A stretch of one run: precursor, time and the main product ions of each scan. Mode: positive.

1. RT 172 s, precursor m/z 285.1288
strong: 285.128 | weak: 249.145, 211.096, 283.152, 196.069, 283.066, 157.047, 167.032, 279.079, 203.150, 223.061, 133.081, 167.082, 127.110

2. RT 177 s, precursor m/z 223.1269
strong: 223.129 | weak: 214.121, 163.129, 219.085, 175.063, 107.070, 123.015, 151.112, 109.099, 197.011, 215.118, 105.069, 125.094, 141.068

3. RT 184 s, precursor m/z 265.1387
strong: 265.138, 205.083, 173.057, 209.116, 249.145, 115.053, 217.085, 190.062, 145.063, 203.069 | weak: 167.101, 155.058, 147.043, 130.037

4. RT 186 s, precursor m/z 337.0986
strong: 337.103, 335.182 | weak: 193.077, 335.231, 181.048, 335.136, 201.041, 207.130, 211.173, 317.159, 193.032, 245.167, 318.177, 156.007

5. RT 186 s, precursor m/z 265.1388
strong: 265.139 | weak: 263.122, 209.116, 249.147, 205.086, 189.120, 167.104, 191.105, 115.051, 217.084, 210.115, 155.105, 190.060, 213.125

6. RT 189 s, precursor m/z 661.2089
strong: 181.047, 182.051, 319.117, 343.104, 325.091, 301.105 | weak: 177.055, 351.177, 403.139, 199.058, 341.162, 131.084, 117.069, 153.055

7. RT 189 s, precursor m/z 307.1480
strong: 307.149 | weak: 163.072, 289.180, 148.089, 305.131, 109.099, 156.096, 197.087, 237.085, 99.046, 121.062, 191.142, 113.061, 245.083

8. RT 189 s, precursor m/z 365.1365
strong: 365.134 | weak: 248.137, 167.069, 363.177, 121.064, 151.067, 207.104, 191.142, 317.113, 105.033, 202.070, 333.112, 211.096, 133.087

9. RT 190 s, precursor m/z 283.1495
strong: 283.150, 253.083 | weak: 222.067, 254.090, 210.064, 183.106, 99.082, 165.068, 209.117, 188.038, 163.076, 152.076, 250.098, 153.066

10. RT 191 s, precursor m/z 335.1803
strong: 335.182, 333.125 | weak: 317.169, 130.064, 149.060, 319.148, 202.109, 150.060, 181.081, 115.068, 135.079, 301.190, 132.973, 277.064

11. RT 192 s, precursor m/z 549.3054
strong: 549.310, 337.104, 269.156, 338.104 | weak: 185.160, 371.178, 365.135, 110.068, 326.180, 206.054, 283.146, 339.171, 531.284, 282.146

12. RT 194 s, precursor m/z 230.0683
strong: 149.058, 211.095, 230.068, 105.032 | weak: 150.062, 212.098, 160.989, 151.064, 207.048, 106.035, 178.998, 197.010, 213.101, 161.991

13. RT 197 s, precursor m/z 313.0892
strong: 149.059, 105.032 | weak: 151.040, 295.078, 223.075, 297.157, 109.062, 311.180, 125.095, 93.040, 125.059, 211.081, 255.907, 265.165

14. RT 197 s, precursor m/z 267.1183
strong: 267.119, 265.140, 125.094 | weak: 123.079, 191.103, 201.129, 205.083, 121.100, 101.057, 211.064, 168.077, 181.124, 223.170, 133.053

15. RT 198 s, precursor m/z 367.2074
strong: 365.134, 367.207, 251.124, 365.192 | weak: 309.165, 252.127, 365.237, 349.194, 243.097, 183.100, 265.137, 167.070, 233.115, 310.166

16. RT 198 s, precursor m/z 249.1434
strong: 249.146, 202.117, 195.135, 233.162, 225.040, 163.088, 167.063, 137.057, 247.125, 137.090, 195.032, 151.126, 194.960, 167.107

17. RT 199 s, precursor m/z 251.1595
strong: 251.160 | weak: 249.108, 249.146, 205.081, 139.040, 187.071, 151.107, 152.074, 165.156, 171.083, 111.039, 135.085, 143.087, 161.129

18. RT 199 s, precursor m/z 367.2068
strong: 365.134, 367.208, 251.124, 309.165 | weak: 365.185, 293.128, 167.068, 99.044, 291.159, 119.086, 208.102, 321.113, 243.097, 187.071

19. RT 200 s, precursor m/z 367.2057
strong: 365.133, 367.208, 251.122, 365.190, 309.164 | weak: 167.073, 293.136, 105.071, 137.057, 194.082, 252.125, 179.103, 291.150, 310.163

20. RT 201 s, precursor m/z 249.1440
strong: 249.145 | weak: 220.092, 247.096, 161.061, 247.128, 160.054, 108.090, 176.030, 230.114, 233.155, 236.119, 203.082, 213.105, 94.074

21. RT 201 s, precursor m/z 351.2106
strong: 351.213, 235.092, 349.160 | weak: 349.197, 235.160, 315.195, 236.091, 313.187, 125.059, 190.088, 311.124, 291.102, 217.065, 219.035

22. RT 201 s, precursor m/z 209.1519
strong: 149.059, 153.089, 105.033, 133.101, 151.109, 209.153, 99.043, 109.064, 191.147 | weak: 109.100, 105.069, 121.063, 181.082, 121.099

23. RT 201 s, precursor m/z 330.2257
strong: 149.058, 105.032, 167.067, 275.197 | weak: 140.060, 214.119, 287.130, 123.079, 165.066, 151.074, 311.191, 177.054, 213.109, 235.166

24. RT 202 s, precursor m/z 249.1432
strong: 249.143, 191.101, 103.055 | weak: 176.083, 192.067, 247.129, 215.024, 107.084, 194.965, 204.086, 125.007, 247.099, 105.032, 192.092

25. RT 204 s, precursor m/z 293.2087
strong: 201.111, 273.167, 111.043, 202.113 | weak: 274.168, 129.054, 183.099, 203.115, 130.058, 101.058, 291.156, 275.201, 147.062, 165.089

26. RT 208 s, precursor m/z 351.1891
strong: 349.194, 171.062, 225.104, 349.163, 315.185, 170.058, 169.122, 193.123, 253.106, 181.134, 265.102, 265.144, 307.136, 140.043

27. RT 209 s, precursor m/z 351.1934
strong: 181.133, 349.196, 171.063, 225.110, 170.056, 154.121, 182.136, 315.191, 316.209, 123.042, 334.215, 155.032, 297.185, 277.145

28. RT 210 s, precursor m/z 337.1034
strong: 337.103, 335.182 | weak: 247.083, 221.111, 328.664, 319.164, 121.102, 257.139, 150.101, 219.093, 319.107, 194.095, 249.143, 97.067

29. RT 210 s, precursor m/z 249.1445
strong: 249.144 | weak: 131.081, 247.085, 229.076, 137.101, 211.061, 229.102, 164.067, 195.140, 148.072, 204.055, 240.119, 139.035, 187.101

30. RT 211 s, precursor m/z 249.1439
strong: 249.144 | weak: 151.108, 247.128, 247.081, 229.085, 113.053, 156.049, 174.099, 137.095, 151.063, 215.057, 241.109, 132.078, 214.888

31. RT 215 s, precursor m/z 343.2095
strong: 163.074, 105.032, 164.079 | weak: 181.051, 261.190, 212.086, 291.157, 157.082, 325.138, 341.187, 233.153, 309.202, 224.146, 125.094

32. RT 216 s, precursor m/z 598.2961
strong: 598.297, 184.071, 124.998 | weak: 339.118, 185.076, 209.083, 596.361, 187.147, 299.195, 299.063, 397.152, 582.001, 233.046, 123.048

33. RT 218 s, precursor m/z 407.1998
strong: 407.201, 251.124, 405.184 | weak: 405.228, 249.108, 283.072, 233.119, 225.144, 291.083, 365.141, 107.036, 293.135, 328.714, 118.047

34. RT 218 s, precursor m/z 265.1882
strong: 204.166, 161.098, 249.144, 263.121, 247.134, 149.095, 145.075, 232.121, 163.111, 150.126, 207.099, 217.076, 241.140, 187.115

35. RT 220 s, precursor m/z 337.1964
strong: 337.197, 335.180 | weak: 335.218, 318.177, 335.141, 197.114, 277.037, 133.108, 183.108, 257.050, 333.109, 123.082, 123.046, 303.190

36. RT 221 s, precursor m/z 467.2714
strong: 467.268, 465.247, 465.208, 105.065 | weak: 252.133, 261.115, 266.147, 193.143, 236.100, 245.142, 251.126, 449.296, 211.148, 227.125

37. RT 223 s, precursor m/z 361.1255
strong: 163.074, 329.100, 105.032, 164.077 | weak: 330.105, 361.125, 333.134, 181.046, 311.087, 143.103, 179.069, 167.071, 152.057, 125.094

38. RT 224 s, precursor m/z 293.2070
strong: 209.117, 193.158, 189.129, 291.148, 125.096, 155.107, 201.119, 111.077, 189.086, 190.129, 233.125, 119.086, 127.107, 259.174

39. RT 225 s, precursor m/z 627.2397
strong: 209.081, 210.086, 417.149, 121.065, 167.070, 149.058, 191.070, 181.049 | weak: 365.131, 137.058, 106.039, 179.107, 195.057, 291.114

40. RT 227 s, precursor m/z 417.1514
strong: 191.069, 181.049, 167.069, 213.109, 148.046, 399.196, 153.056, 205.082, 263.085, 207.102, 209.081, 383.205, 385.124, 263.128

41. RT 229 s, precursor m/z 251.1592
strong: 251.160 | weak: 231.144, 149.092, 167.105, 194.081, 196.083, 249.174, 205.999, 189.092, 190.020, 193.126, 209.044, 236.131, 125.094

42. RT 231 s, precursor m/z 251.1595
strong: 251.160 | weak: 249.145, 191.101, 195.104, 221.161, 192.105, 119.052, 127.074, 195.135, 147.031, 173.130, 206.165, 150.099, 231.168

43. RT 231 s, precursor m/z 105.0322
strong: 105.032 | weak: 105.055

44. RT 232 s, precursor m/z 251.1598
strong: 251.160 | weak: 249.152, 249.111, 99.043, 128.121, 193.077, 164.062, 176.920, 124.073, 166.093, 174.089, 214.084, 147.077, 153.130

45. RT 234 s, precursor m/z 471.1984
strong: 309.147, 310.150, 261.107 | weak: 147.042, 207.079, 133.065, 229.084, 311.151, 162.069, 262.113, 252.082, 107.048, 235.074, 137.060

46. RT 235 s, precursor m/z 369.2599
strong: 367.205, 369.263, 351.251, 277.214, 227.125, 278.216, 147.114, 151.111, 185.115, 189.105 | weak: 179.069, 245.140, 353.191, 141.099

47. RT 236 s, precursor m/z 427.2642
strong: 427.264, 227.122, 425.247 | weak: 143.104, 151.074, 263.163, 209.085, 324.133, 293.125, 283.158, 107.082, 195.099, 221.084, 211.133

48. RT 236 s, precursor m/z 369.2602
strong: 367.208, 369.258, 253.182 | weak: 171.121, 259.202, 179.146, 367.144, 151.110, 351.251, 267.163, 315.163, 209.125, 109.070, 277.216

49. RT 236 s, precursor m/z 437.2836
strong: 437.285, 435.267, 435.232 | weak: 335.231, 205.121, 147.041, 192.061, 339.211, 133.062, 95.049, 123.116, 129.068, 130.050, 155.104

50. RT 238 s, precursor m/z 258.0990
strong: 163.074, 258.100, 105.032, 239.126 | weak: 164.077, 240.129, 106.034, 179.001, 197.013, 160.988, 165.081

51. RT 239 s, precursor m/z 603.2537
strong: 365.134, 261.107, 366.139 | weak: 367.142, 258.100, 247.137, 262.106, 219.141, 434.188, 304.192, 559.629, 140.083, 151.119, 585.351

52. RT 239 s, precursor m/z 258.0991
strong: 163.074, 258.100, 105.032, 239.127 | weak: 164.077, 240.130, 106.037, 160.990, 178.999, 197.011, 165.079, 215.019, 117.002, 225.148

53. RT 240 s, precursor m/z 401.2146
strong: 401.214, 227.128, 157.083, 171.100, 383.202 | weak: 125.096, 189.107, 135.079, 289.175, 245.137, 163.075, 171.132, 231.053, 111.081

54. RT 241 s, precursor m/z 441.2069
strong: 441.207 | weak: 261.108, 403.161, 227.122, 191.071, 141.090, 439.271, 422.223, 194.086, 390.190, 184.073, 275.205, 253.102, 133.103

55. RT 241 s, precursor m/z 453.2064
strong: 453.210, 451.264, 433.202, 434.206 | weak: 335.176, 261.108, 111.045, 437.192, 155.066, 309.160, 147.077, 436.200, 435.208, 283.169

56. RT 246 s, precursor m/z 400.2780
strong: 383.253, 400.278, 365.235, 384.255, 159.074, 113.066, 145.099, 155.102, 339.265, 211.130, 357.283 | weak: 163.073, 367.246, 382.258

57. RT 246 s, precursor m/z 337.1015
strong: 337.102, 335.215 | weak: 335.182, 280.180, 221.081, 150.101, 226.102, 241.152, 329.165, 107.085, 147.074, 173.135, 177.127, 206.093

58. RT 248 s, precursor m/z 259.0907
strong: 259.092, 164.072, 209.152 | weak: 227.160, 249.096, 117.021, 213.096, 144.102, 203.096, 225.201, 147.055, 187.104, 149.088, 168.072

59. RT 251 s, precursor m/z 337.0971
strong: 335.216, 255.138, 293.214, 119.078, 303.185, 122.062, 123.077, 221.117, 260.062, 121.065, 189.114, 217.121, 252.038, 317.674

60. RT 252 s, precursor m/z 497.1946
strong: 261.108, 497.199, 259.092 | weak: 262.113, 175.109, 260.096, 463.302, 495.314, 105.068, 437.172, 137.061, 271.096, 425.310, 495.210

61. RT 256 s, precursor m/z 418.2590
strong: 279.230, 297.241, 418.260, 415.230, 227.126, 385.221, 416.231, 261.104, 245.137 | weak: 159.074, 298.245, 280.235, 147.118, 261.219

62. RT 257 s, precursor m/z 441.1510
strong: 352.128, 405.133, 354.134, 393.129, 220.086, 353.128, 334.125, 276.069, 322.121, 232.091, 175.075, 225.093, 233.113, 423.145

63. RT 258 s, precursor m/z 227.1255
strong: 227.127, 149.059 | weak: 153.087, 105.030, 182.982, 150.068, 125.094, 135.049, 122.101, 143.105, 171.098, 189.106, 153.130, 189.127

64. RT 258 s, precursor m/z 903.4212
strong: 471.187, 301.094, 245.070, 283.082, 472.190, 227.056, 263.078 | weak: 903.425, 455.225, 131.080, 302.095, 245.129, 259.084, 467.275

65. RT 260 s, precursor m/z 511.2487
strong: 511.251, 363.203, 219.090, 327.182, 183.070, 201.077, 364.206, 345.196, 237.101, 509.269 | weak: 220.091, 489.307, 385.183, 381.208

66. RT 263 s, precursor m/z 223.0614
strong: 207.033, 209.007, 207.100, 135.080, 133.017, 190.999, 208.139, 223.061, 161.128, 207.133, 157.029, 197.981, 145.063, 120.977

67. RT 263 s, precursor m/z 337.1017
strong: 337.104 | weak: 335.179, 205.124, 281.199, 301.217, 179.146, 113.095, 251.150, 258.141, 335.214, 127.112, 157.083, 189.081, 193.079

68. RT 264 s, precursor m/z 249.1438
strong: 249.144, 247.128 | weak: 234.151, 196.066, 193.096, 121.032, 145.121, 169.058, 192.103, 213.143, 247.045, 91.054, 127.076, 147.072

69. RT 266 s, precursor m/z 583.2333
strong: 583.236, 302.269 | weak: 581.297, 581.356, 201.126, 267.161, 550.346, 551.328, 159.074, 333.176, 545.376, 415.717, 580.348, 399.720

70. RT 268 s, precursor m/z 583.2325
strong: 583.236 | weak: 581.327, 123.080, 581.361, 143.084, 302.273, 523.336, 263.159, 581.348, 266.147, 581.280, 265.145, 328.228, 531.311

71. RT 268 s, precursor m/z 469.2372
strong: 469.238, 467.276, 261.108 | weak: 295.181, 435.263, 267.156, 333.232, 419.287, 433.252, 466.248, 123.046, 281.132, 463.235, 279.172

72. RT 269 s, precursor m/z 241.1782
strong: 163.074, 105.032, 164.077 | weak: 149.095, 239.127, 141.085, 223.129, 125.098, 161.104, 221.188, 107.083, 167.109, 192.092, 201.123

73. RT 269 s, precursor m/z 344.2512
strong: 163.073, 105.032, 164.076 | weak: 327.227, 291.196, 311.224, 293.208, 309.189, 139.082, 153.021, 227.219, 328.235, 153.094, 159.075

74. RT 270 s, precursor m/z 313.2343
strong: 149.058, 105.033, 295.224, 293.211, 150.059, 163.075, 163.109, 277.217 | weak: 155.106, 276.201, 275.196, 277.184, 139.107, 107.084

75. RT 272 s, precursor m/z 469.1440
strong: 469.145 | weak: 261.108, 467.249, 233.078, 467.227, 467.281, 267.158, 184.103, 262.116, 415.258, 122.106, 281.126, 377.658, 435.276

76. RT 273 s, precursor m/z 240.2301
strong: 240.230 | weak: 163.073, 105.033, 183.172, 164.077, 106.034, 221.115, 151.170, 202.078, 179.071, 121.099, 109.101, 139.108, 91.056

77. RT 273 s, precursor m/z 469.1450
strong: 469.147, 261.108, 467.268, 267.154 | weak: 262.101, 233.070, 299.102, 351.167, 282.177, 316.124, 333.192, 371.689, 163.111, 187.011

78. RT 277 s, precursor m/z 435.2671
strong: 435.272, 399.237, 433.256, 227.129, 163.072, 400.241, 229.145, 245.076, 245.138 | weak: 433.207, 233.072, 225.120, 205.087, 317.169

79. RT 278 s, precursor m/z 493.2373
strong: 493.237, 273.167, 401.216, 473.273, 201.113, 474.277, 402.216, 274.171 | weak: 475.281, 261.110, 491.287, 202.115, 266.117, 333.112

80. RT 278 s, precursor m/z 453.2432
strong: 453.244, 209.113, 227.128, 261.104, 451.268 | weak: 163.114, 189.123, 450.262, 191.102, 149.095, 299.136, 151.114, 185.100, 313.211

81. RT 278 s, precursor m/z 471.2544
strong: 245.137, 227.126, 261.108, 283.152, 401.214, 435.260, 201.110, 453.245, 171.101, 237.143, 111.042, 265.112 | weak: 417.254, 436.263

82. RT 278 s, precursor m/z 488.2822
strong: 273.169, 401.216, 453.251, 111.044, 473.272, 201.111, 274.174 | weak: 245.138, 402.225, 454.252, 227.126, 143.099, 101.061, 261.112

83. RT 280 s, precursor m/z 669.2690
strong: 669.273, 353.192 | weak: 667.326, 316.280, 667.259, 145.098, 177.095, 344.220, 608.374, 351.179, 666.438, 286.172, 587.323, 412.456

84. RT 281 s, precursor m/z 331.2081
strong: 149.059, 171.101, 279.194, 189.110, 105.033 | weak: 125.096, 313.202, 121.100, 172.104, 143.105, 280.198, 190.116, 316.281, 107.084

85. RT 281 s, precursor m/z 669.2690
strong: 669.274 | weak: 169.095, 353.188, 131.082, 117.067, 95.045, 609.253, 667.343, 243.059, 227.141, 433.227, 133.064, 185.094, 272.168

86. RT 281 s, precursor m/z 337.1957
strong: 335.218, 337.194, 335.294, 317.286, 281.273, 316.287, 317.209 | weak: 301.179, 147.118, 121.104, 258.109, 319.157, 334.282, 97.064

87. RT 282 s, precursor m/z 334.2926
strong: 316.284, 334.293, 149.057, 298.268, 317.286 | weak: 299.270, 150.062, 105.031, 280.261, 179.106, 279.193, 251.232, 291.198, 169.079

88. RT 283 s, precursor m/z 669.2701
strong: 669.271, 316.281, 280.265, 169.100 | weak: 250.245, 153.093, 183.116, 317.288, 121.061, 125.099, 298.272, 141.068, 135.080, 585.883

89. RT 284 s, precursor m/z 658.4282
strong: 316.282, 345.130, 317.288, 260.235, 280.262, 346.130, 298.271, 367.248 | weak: 655.333, 250.252, 155.109, 603.349, 313.165, 232.153

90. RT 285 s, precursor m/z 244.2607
strong: 244.262 | weak: 201.061, 151.116, 210.070, 116.000, 234.103, 169.118, 183.079, 235.114, 166.052, 179.066, 189.128, 121.098, 135.074

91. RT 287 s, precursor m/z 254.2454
strong: 254.246, 163.074 | weak: 236.235, 224.234, 105.029, 179.080, 164.079, 231.126, 252.045, 93.066, 237.149, 237.242, 225.231, 133.058

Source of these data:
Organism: Homo sapiens
Instrument: maXis
Study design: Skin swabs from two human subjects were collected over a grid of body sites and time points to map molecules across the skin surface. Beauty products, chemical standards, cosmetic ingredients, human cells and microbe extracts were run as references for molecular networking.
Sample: material: skin swab
Project: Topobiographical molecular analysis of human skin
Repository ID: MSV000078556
